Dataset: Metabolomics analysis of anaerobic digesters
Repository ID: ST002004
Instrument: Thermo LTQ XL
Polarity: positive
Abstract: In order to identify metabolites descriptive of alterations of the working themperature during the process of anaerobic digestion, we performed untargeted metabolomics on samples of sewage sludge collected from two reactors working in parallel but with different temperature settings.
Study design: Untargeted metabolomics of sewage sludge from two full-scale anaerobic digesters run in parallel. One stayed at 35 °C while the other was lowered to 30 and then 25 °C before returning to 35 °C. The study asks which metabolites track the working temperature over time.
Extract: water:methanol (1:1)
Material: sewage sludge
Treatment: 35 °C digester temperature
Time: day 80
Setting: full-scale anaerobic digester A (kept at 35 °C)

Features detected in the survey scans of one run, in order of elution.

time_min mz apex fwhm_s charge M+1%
20.89 286.122 1.0e4 18 - -
20.91 326.067 1.1e4 24 - -
20.91 207.159 9.8e3 14 - -
20.94 268.103 1.2e4 5 - -
20.94 124.086 1.1e4 83 - -
20.95 241.049 1.2e4 19 - -
20.95 459.350 1.1e4 46 - -
20.97 164.106 5.5e4 4 - -
20.97 356.352 7.7e3 46 - -
21.00 81.987 2.7e4 13 - -
21.00 164.120 1.4e4 13 - -
21.01 165.109 2.9e5 6 - -
21.01 286.106 1.4e4 34 - -
21.01 168.122 1.0e4 11 - -
21.03 64.015 3.1e5 23 - -
21.03 286.119 2.5e4 10 - -
21.03 146.093 2.4e4 8 - -
21.03 114.091 1.6e4 33 - -
21.03 306.263 1.4e4 17 - -
21.06 150.094 1.3e4 83 - -
21.06 158.985 8.0e3 37 - -
21.07 104.107 1.2e4 38 - -
21.07 151.096 8.7e3 13 - -
21.09 287.116 1.1e5 97 - -
21.09 164.049 2.1e4 153 - -
21.09 77.071 1.1e4 32 - -
21.09 183.047 9.1e3 14 - -
21.09 391.284 8.3e3 55 - -
21.10 155.154 8.1e3 14 - -
21.10 95.024 7.6e3 18 - -
21.12 140.001 1.4e5 22 - -
21.12 378.321 7.6e3 7 - -
21.13 164.171 2.2e4 200 - -
21.13 384.082 1.0e4 29 - -
21.13 165.965 9.5e3 35 - -
21.15 165.109 3.2e5 8 - -
21.15 81.987 2.7e4 23 - -
21.15 289.113 9.2e3 40 - -
21.16 464.305 9.0e3 14 - -
21.19 118.086 4.2e4 40 - -
21.21 288.117 1.1e4 9 - -
21.22 302.305 1.2e4 57 - -
21.24 164.120 1.4e4 4 - -
21.24 326.068 1.3e4 10 - -
21.24 372.347 1.0e4 27 - -
21.25 164.114 5.4e4 14 - -
21.25 268.096 2.7e4 4 - -
21.27 165.109 3.3e5 17 - -
21.27 164.106 8.3e4 4 - -
21.27 112.895 2.6e4 31 - -
21.27 286.106 1.6e4 4 - -
21.27 104.992 9.9e3 9 - -
21.27 194.117 9.3e3 26 - -
21.27 60.057 9.0e3 17 - -
21.28 224.128 8.3e3 12 - -
21.30 164.120 1.9e4 14 - -
21.31 74.096 9.3e4 116 - -
21.31 218.996 1.2e4 5 - -
21.33 164.118 1.9e4 11 - -
21.34 83.060 1.2e4 37 - -
21.34 306.264 7.9e3 11 - -
21.37 358.368 1.0e4 47 - -
21.39 164.107 8.7e4 5 - -
21.39 268.098 2.1e4 5 - -
21.39 325.073 1.9e4 14 - -
21.39 164.140 1.2e4 6 - -
21.39 288.117 1.2e4 43 - -
21.39 104.107 9.0e3 16 - -
21.42 146.099 1.2e4 15 - -
21.42 398.002 1.1e4 8 - -
21.42 200.026 9.6e3 11 - -
21.43 164.079 1.5e4 12 - -
21.45 64.015 2.9e5 18 - -
21.45 438.378 9.0e3 9 - -
21.45 60.057 8.7e3 13 - -
21.46 112.896 1.8e4 12 - -
21.46 81.044 7.9e3 24 - -
21.54 164.140 1.5e4 9 - -
21.54 326.068 1.1e4 26 - -
21.55 204.141 1.2e4 17 - -
21.55 247.209 9.9e3 23 - -
21.55 155.087 8.0e3 7 - -
21.57 123.091 4.3e5 9 - -
21.57 164.106 9.0e4 4 - -
21.60 81.987 2.7e4 14 - -
21.60 114.091 1.1e4 8 - -
21.60 114.893 8.2e3 20 - -
21.61 64.015 2.8e5 9 - -
21.61 287.116 1.1e5 69 - -
21.61 449.217 8.8e3 24 - -
21.63 165.109 3.1e5 13 1 5
21.63 101.071 7.5e4 139 - -
21.63 164.106 6.2e4 14 - -
21.63 151.096 9.9e3 17 - -
21.64 166.106 1.9e5 146 - -
21.64 242.087 1.2e4 17 - -
21.64 269.100 8.1e3 12 - -
21.66 325.072 1.3e4 11 - -
21.66 199.180 9.3e3 60 - -
21.69 117.113 3.8e4 16 - -
21.69 164.092 9.9e3 10 - -
21.70 268.097 1.8e4 10 - -
21.70 243.287 9.8e3 29 - -
21.70 224.128 8.6e3 35 - -
21.73 77.071 1.1e4 16 - -
21.75 64.015 2.6e5 5 - -
21.75 406.202 1.1e4 30 - -
21.76 123.091 4.1e5 5 - -
21.78 59.061 1.6e4 6 - -
21.78 194.117 8.5e3 42 - -
21.79 165.109 3.2e5 17 1 6
21.81 438.379 8.0e3 12 - -
21.82 64.015 2.8e5 9 - -
21.82 80.993 1.0e4 18 - -
21.88 96.921 1.1e4 42 - -
21.90 112.896 1.7e4 11 - -
21.90 104.992 1.0e4 36 - -
21.91 153.090 1.9e4 25 - -
21.94 146.099 1.3e4 17 - -
21.96 325.072 1.3e4 31 - -
21.97 165.109 3.1e5 13 - -
21.99 64.015 2.7e5 5 - -
22.03 316.985 9.2e3 39 - -
22.05 64.015 2.5e5 3 - -
22.05 104.106 1.0e4 25 - -
22.05 61.047 7.7e3 11 - -
22.06 105.042 1.3e4 14 - -
22.06 183.047 9.4e3 15 - -
22.06 155.154 9.1e3 14 - -
22.06 507.328 9.0e3 23 - -
22.09 151.096 8.0e3 48 - -
22.11 164.101 1.7e4 10 - -
22.11 286.106 1.6e4 26 - -
22.11 104.107 1.0e4 12 - -
22.12 167.110 9.2e3 38 - -
22.18 326.067 1.3e4 17 - -
22.20 64.015 3.3e5 24 - -
22.20 178.125 2.5e4 57 - -
22.21 286.122 1.3e4 22 - -
22.21 95.024 8.1e3 33 - -
22.23 268.097 2.1e4 7 - -
22.23 309.098 8.0e3 15 - -
22.24 164.106 6.9e4 11 - -
22.24 459.350 7.7e3 18 - -
22.26 146.094 1.5e4 19 - -
22.26 166.113 1.4e4 35 - -
22.26 105.042 1.1e4 30 - -
22.26 263.178 7.8e3 18 - -
22.27 123.091 3.9e5 8 - -
22.27 166.114 1.9e4 30 - -
22.27 112.896 1.9e4 18 - -
22.29 281.189 1.1e4 13 - -
22.29 164.079 9.0e3 14 - -
22.30 286.108 1.4e4 5 - -
22.30 164.090 9.1e3 6 - -
22.33 224.128 9.6e3 41 - -
22.35 164.093 1.0e4 22 - -
22.36 146.094 1.6e4 9 - -
22.36 325.072 1.2e4 20 - -
22.36 180.978 1.0e4 42 - -
22.36 256.964 7.8e3 34 - -
22.38 81.987 2.1e4 27 - -
22.43 288.117 1.3e4 15 - -
22.43 114.091 9.0e3 10 - -
22.43 482.404 8.5e3 51 - -
22.44 286.106 1.3e4 27 - -
22.44 199.180 9.3e3 33 - -
22.46 112.895 2.3e4 52 - -
22.46 77.071 1.4e4 13 - -
22.46 82.052 8.4e3 13 - -
22.47 165.109 3.3e5 29 - -
22.47 124.086 1.2e4 17 - -
22.47 212.086 1.1e4 15 - -
22.49 123.091 4.0e5 14 - -
22.50 287.116 1.0e5 24 - -
22.52 166.106 1.9e5 96 - -
22.52 268.097 2.8e4 4 - -
22.52 150.094 1.7e4 15 - -
22.53 567.328 9.1e3 30 - -
22.59 325.073 1.2e4 16 - -
22.59 326.066 1.1e4 31 - -
22.59 195.122 7.8e3 14 - -
22.61 170.128 2.4e4 56 - -
22.61 164.119 2.0e4 24 - -
22.61 267.172 9.3e3 19 - -
22.64 60.044 4.0e5 5 1 1
22.64 268.103 1.2e4 23 - -
22.64 104.992 8.6e3 63 - -
22.65 164.079 1.8e4 36 - -
22.67 286.119 3.2e4 9 - -
22.67 164.140 1.8e4 21 - -
22.68 74.096 8.0e4 16 - -
22.68 164.106 7.4e4 26 - -
22.68 286.119 1.3e4 5 - -
22.68 286.123 1.1e4 5 - -
22.71 165.109 3.1e5 26 - -
22.71 114.091 1.4e4 44 - -
22.71 151.096 1.1e4 24 - -
22.71 289.112 8.5e3 24 - -
22.73 64.015 2.5e5 8 - -
